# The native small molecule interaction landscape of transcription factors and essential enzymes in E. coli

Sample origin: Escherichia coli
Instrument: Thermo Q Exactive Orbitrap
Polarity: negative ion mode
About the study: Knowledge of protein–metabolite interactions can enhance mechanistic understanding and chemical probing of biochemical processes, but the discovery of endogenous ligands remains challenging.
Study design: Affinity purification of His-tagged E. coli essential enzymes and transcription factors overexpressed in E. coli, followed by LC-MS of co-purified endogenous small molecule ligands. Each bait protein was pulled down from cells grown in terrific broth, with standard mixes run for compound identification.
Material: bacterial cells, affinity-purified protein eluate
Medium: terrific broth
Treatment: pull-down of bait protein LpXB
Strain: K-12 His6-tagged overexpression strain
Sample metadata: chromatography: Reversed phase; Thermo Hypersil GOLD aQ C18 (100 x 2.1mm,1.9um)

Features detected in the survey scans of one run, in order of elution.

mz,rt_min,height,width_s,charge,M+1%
315.181,5.25,2.2e4,59,-,-
185.111,5.25,2.1e4,211,-,-
300.018,5.27,2.5e4,61,-,-
134.067,5.27,2.4e4,17,-,-
278.828,5.27,1.8e4,18,-,-
167.107,5.27,1.6e4,15,-,-
225.185,5.27,1.5e4,13,-,-
244.874,5.29,5.6e4,135,-,-
168.102,5.29,1.9e4,206,-,-
251.128,5.29,1.4e4,17,-,-
214.071,5.31,2.6e4,245,-,-
197.902,5.31,2.4e4,32,-,-
181.050,5.31,2.1e4,241,-,-
284.867,5.33,5.2e4,61,-,-
343.139,5.33,1.7e4,15,-,-
179.107,5.33,1.5e4,17,-,-
149.096,5.33,1.4e4,14,-,-
109.028,5.35,1.6e4,28,-,-
240.087,5.37,5.1e4,15,-,-
207.050,5.37,2.8e4,214,-,-
194.988,5.42,2.0e4,47,-,-
355.176,5.42,1.3e4,14,-,-
207.102,5.44,2.0e4,23,-,-
189.127,5.44,1.5e4,25,-,-
456.803,5.48,2.4e4,45,-,-
206.949,5.48,2.2e4,34,-,-
158.992,5.48,2.0e4,23,-,-
496.795,5.48,1.7e4,11,-,-
241.870,5.48,1.7e4,8,-,-
227.004,5.50,1.8e4,9,-,-
293.175,5.52,1.7e4,18,-,-
125.034,5.52,1.6e4,15,-,-
187.116,5.52,1.5e4,11,-,-
311.186,5.54,1.1e5,6,-,-
215.165,5.54,6.9e4,8,-,-
225.185,5.54,1.8e4,13,-,-
150.063,5.54,1.7e4,9,-,-
270.215,5.54,1.6e4,10,-,-
193.050,5.54,1.5e4,9,-,-
179.074,5.56,9.0e4,8,-,-
350.839,5.56,2.3e4,52,-,-
359.171,5.56,1.6e4,9,-,-
210.076,5.59,3.9e4,42,-,-
161.063,5.59,2.9e4,33,-,-
160.083,5.61,4.1e4,19,-,-
296.919,5.61,2.9e4,38,-,-
612.796,5.61,1.9e4,17,-,-
400.867,5.63,8.9e4,37,-,-
283.191,5.63,2.1e4,33,-,-
139.050,5.63,1.9e4,31,-,-
195.138,5.63,1.8e4,85,-,-
277.144,5.65,8.9e4,6,-,-
166.956,5.65,4.3e4,34,-,-
150.008,5.65,2.7e4,73,-,-
311.150,5.65,1.8e4,17,-,-
130.991,5.65,1.7e4,10,-,-
122.966,5.67,1.2e5,42,-,-
184.967,5.67,5.9e4,42,-,-
390.831,5.67,3.2e4,52,-,-
137.096,5.67,1.6e4,42,-,-
169.069,5.69,2.3e4,37,-,-
134.972,5.69,1.8e4,25,-,-
389.181,5.69,1.7e4,17,-,-
341.288,5.69,1.4e4,8,-,-
440.860,5.71,4.9e4,34,-,-
140.977,5.71,3.3e4,43,-,-
147.080,5.71,2.5e4,25,-,-
362.891,5.71,2.1e4,32,-,-
145.068,5.71,1.9e4,50,-,-
281.139,5.71,1.7e4,22,-,-
334.896,5.73,1.2e5,38,-,-
294.903,5.73,5.4e4,43,-,-
299.186,5.73,2.9e4,86,-,-
506.831,5.73,2.7e4,31,-,-
546.824,5.73,2.5e4,25,-,-
223.097,5.73,1.7e4,25,-,-
202.952,5.73,1.6e4,29,-,-
174.949,5.73,1.6e4,25,-,-
188.938,5.76,9.1e4,47,-,-
180.988,5.76,8.1e4,15,-,-
256.926,5.76,2.5e4,48,-,-
244.905,5.76,2.0e4,29,-,-
242.103,5.76,1.6e4,17,-,-
158.992,5.76,1.5e4,11,-,-
244.985,5.78,1.1e5,15,-,-
223.798,5.78,1.8e4,19,-,-
226.108,5.78,1.8e4,6,-,-
263.113,5.78,1.7e4,11,-,-
144.974,5.80,2.7e4,47,-,-
210.040,5.80,1.5e4,8,-,-
163.079,5.82,2.9e4,67,-,-
302.985,5.82,2.3e4,55,-,-
176.894,5.82,1.9e4,18,-,-
387.202,5.82,1.7e4,18,-,-
496.795,5.82,1.6e4,9,-,-
251.128,5.84,1.7e4,23,-,-
125.034,5.84,1.5e4,13,-,-
156.943,5.86,3.3e4,165,-,-
162.048,5.86,2.3e4,282,-,-
257.066,5.86,1.7e4,10,-,-
118.941,5.88,1.7e4,23,-,-
317.124,5.88,1.4e4,6,-,-
221.066,5.90,1.8e4,11,-,-
167.107,5.90,1.5e4,13,-,-
181.035,5.93,2.2e4,37,-,-
225.185,5.93,1.5e4,15,-,-
247.170,5.95,1.6e4,15,-,-
161.035,5.97,1.9e4,50,-,-
237.113,5.99,3.4e4,32,-,-
311.223,5.99,2.0e4,10,-,-
144.054,5.99,1.7e4,8,-,-
148.039,5.99,1.7e4,10,-,-
224.027,5.99,1.6e4,10,-,-
207.102,5.99,1.5e4,10,-,-
107.049,6.01,1.6e4,13,-,-
271.191,6.03,4.8e4,10,-,-
155.946,6.03,4.6e4,222,-,-
190.980,6.03,1.9e4,33,-,-
235.118,6.05,1.8e4,19,-,-
271.227,6.05,1.8e4,15,-,-
134.046,6.09,1.7e4,17,-,-
166.983,6.12,3.2e4,181,-,-
174.048,6.12,1.7e4,22,-,-
166.993,6.14,6.3e4,10,-,-
158.081,6.14,3.6e4,337,-,-
165.003,6.14,2.6e4,187,-,-
144.073,6.14,2.3e4,27,-,-
130.991,6.14,1.9e4,9,-,-
281.139,6.14,1.8e4,14,-,-
109.028,6.14,1.7e4,38,-,-
171.977,6.16,2.9e4,186,-,-
177.055,6.16,2.0e4,52,-,-
210.113,6.16,1.7e4,19,-,-
230.985,6.18,1.2e5,10,-,-
270.207,6.18,6.7e4,5,-,-
174.954,6.18,5.7e4,227,-,-
135.029,6.18,5.0e4,176,-,-
191.055,6.18,4.5e4,205,-,-
242.066,6.18,2.8e4,206,-,-
317.124,6.18,1.9e4,9,-,-
235.953,6.20,5.6e4,33,-,-
163.024,6.20,4.2e4,200,-,-
176.935,6.20,3.0e4,13,-,-
196.894,6.20,2.4e4,8,-,-
269.176,6.20,2.3e4,88,-,-
158.992,6.20,2.3e4,18,-,-
172.974,6.20,2.1e4,203,-,-
199.006,6.20,2.0e4,9,-,-
193.035,6.20,2.0e4,52,-,-
313.931,6.20,1.9e4,23,-,-
212.092,6.20,1.8e4,66,-,-
233.066,6.20,1.7e4,8,-,-
150.063,6.20,1.5e4,10,-,-
327.181,6.22,7.5e4,9,-,-
350.860,6.22,6.8e4,51,-,-
270.904,6.22,4.4e4,67,-,-
176.894,6.22,2.4e4,24,-,-
403.197,6.22,2.1e4,10,-,-
195.029,6.22,2.0e4,14,-,-
201.149,6.22,1.8e4,8,-,-
219.050,6.22,1.7e4,10,-,-
180.998,6.22,1.7e4,14,-,-
163.087,6.24,3.6e4,330,-,-
297.170,6.24,2.9e4,45,-,-
290.893,6.24,2.3e4,11,-,-
287.150,6.24,1.7e4,11,-,-
188.100,6.24,1.7e4,39,-,-
133.065,6.26,1.9e4,27,-,-
229.127,6.26,1.8e4,8,-,-
193.090,6.29,9.6e4,5,-,-
256.846,6.29,5.7e4,67,-,-
242.103,6.29,1.9e4,18,-,-
130.086,6.31,6.0e4,391,-,-
253.082,6.31,1.9e4,22,-,-
107.016,6.31,1.7e4,9,-,-
269.077,6.33,2.2e4,9,-,-
161.035,6.33,1.9e4,13,-,-
218.104,6.35,6.8e4,13,-,-
236.979,6.37,1.0e5,9,-,-
307.155,6.37,2.7e4,9,-,-
255.196,6.39,7.2e4,68,-,-
294.982,6.39,6.4e4,14,-,-
146.992,6.39,3.7e4,162,-,-
337.796,6.39,3.7e4,35,-,-
135.047,6.39,2.8e4,179,-,-
186.040,6.39,2.4e4,213,-,-
180.066,6.39,2.2e4,209,-,-
132.922,6.39,2.0e4,20,-,-
357.228,6.39,1.9e4,9,-,-
240.087,6.39,1.9e4,18,-,-
369.300,6.41,4.8e4,9,-,-
122.966,6.41,3.2e4,30,-,-
339.796,6.41,2.5e4,16,-,-
234.157,6.41,2.4e4,318,-,-
127.002,6.41,2.2e4,265,-,-
243.196,6.43,3.2e4,5,-,-
249.149,6.43,2.9e4,314,-,-
152.070,6.43,2.3e4,218,-,-
140.985,6.45,2.7e4,241,-,-
334.797,6.45,2.7e4,21,-,-
